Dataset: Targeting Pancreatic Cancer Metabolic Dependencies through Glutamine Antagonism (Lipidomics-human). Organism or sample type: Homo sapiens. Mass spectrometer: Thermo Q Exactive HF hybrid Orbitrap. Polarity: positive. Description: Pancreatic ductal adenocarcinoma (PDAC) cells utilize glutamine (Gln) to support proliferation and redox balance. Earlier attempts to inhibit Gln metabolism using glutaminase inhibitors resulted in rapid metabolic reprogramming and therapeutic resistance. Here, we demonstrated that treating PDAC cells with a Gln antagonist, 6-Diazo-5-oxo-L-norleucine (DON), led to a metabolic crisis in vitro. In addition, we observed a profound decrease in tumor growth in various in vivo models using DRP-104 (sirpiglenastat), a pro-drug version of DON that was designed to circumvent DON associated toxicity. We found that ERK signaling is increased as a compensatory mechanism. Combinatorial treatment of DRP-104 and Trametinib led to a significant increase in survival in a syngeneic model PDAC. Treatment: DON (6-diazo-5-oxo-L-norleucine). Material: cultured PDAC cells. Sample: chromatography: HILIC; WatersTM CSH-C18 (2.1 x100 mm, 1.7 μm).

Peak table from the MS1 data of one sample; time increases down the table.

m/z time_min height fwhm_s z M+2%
215.9773 11.58 2.7e4 13 - -
374.0362 11.58 2.7e4 27 - -
172.0603 11.58 2.7e4 7 - -
215.0944 11.58 2.4e4 26 - -
129.7260 11.58 2.2e4 23 - -
77.7361 11.58 2.2e4 27 - -
192.0243 11.60 1.7e5 18 - -
121.4866 11.60 1.5e5 11 - -
485.9554 11.60 1.1e5 17 - -
121.5299 11.60 9.9e4 8 - -
355.0418 11.60 8.2e4 16 - -
480.1130 11.60 7.6e4 12 - -
72.0452 11.60 5.3e4 13 - -
121.4968 11.60 4.3e4 8 - -
77.7559 11.60 4.0e4 30 - -
653.1210 11.60 3.6e4 16 - -
160.0970 11.60 3.5e4 102 - -
77.7971 11.60 3.4e4 34 - -
317.0953 11.60 3.2e4 14 - -
121.5537 11.60 2.9e4 26 - -
121.5759 11.60 2.9e4 22 - -
84.0593 11.63 2.1e5 14 - -
77.7629 11.63 1.9e5 5 - -
77.7399 11.63 1.7e5 5 - -
77.7289 11.63 1.1e5 12 - -
121.4428 11.63 1.1e5 26 - -
166.0975 11.63 4.7e4 19 - -
121.4938 11.63 3.9e4 18 - -
89.0433 11.63 3.7e4 13 - -
521.0853 11.63 3.7e4 11 - -
136.0215 11.63 2.9e4 23 - -
331.0696 11.63 2.8e4 23 - -
77.7769 11.63 2.8e4 11 - -
77.7404 11.65 1.9e5 16 - -
121.5108 11.65 1.4e5 7 - -
121.4884 11.65 9.0e4 18 - -
121.5323 11.65 7.7e4 21 - -
133.0610 11.65 7.5e4 12 - -
361.0548 11.65 5.8e4 13 - -
77.7571 11.65 4.5e4 31 - -
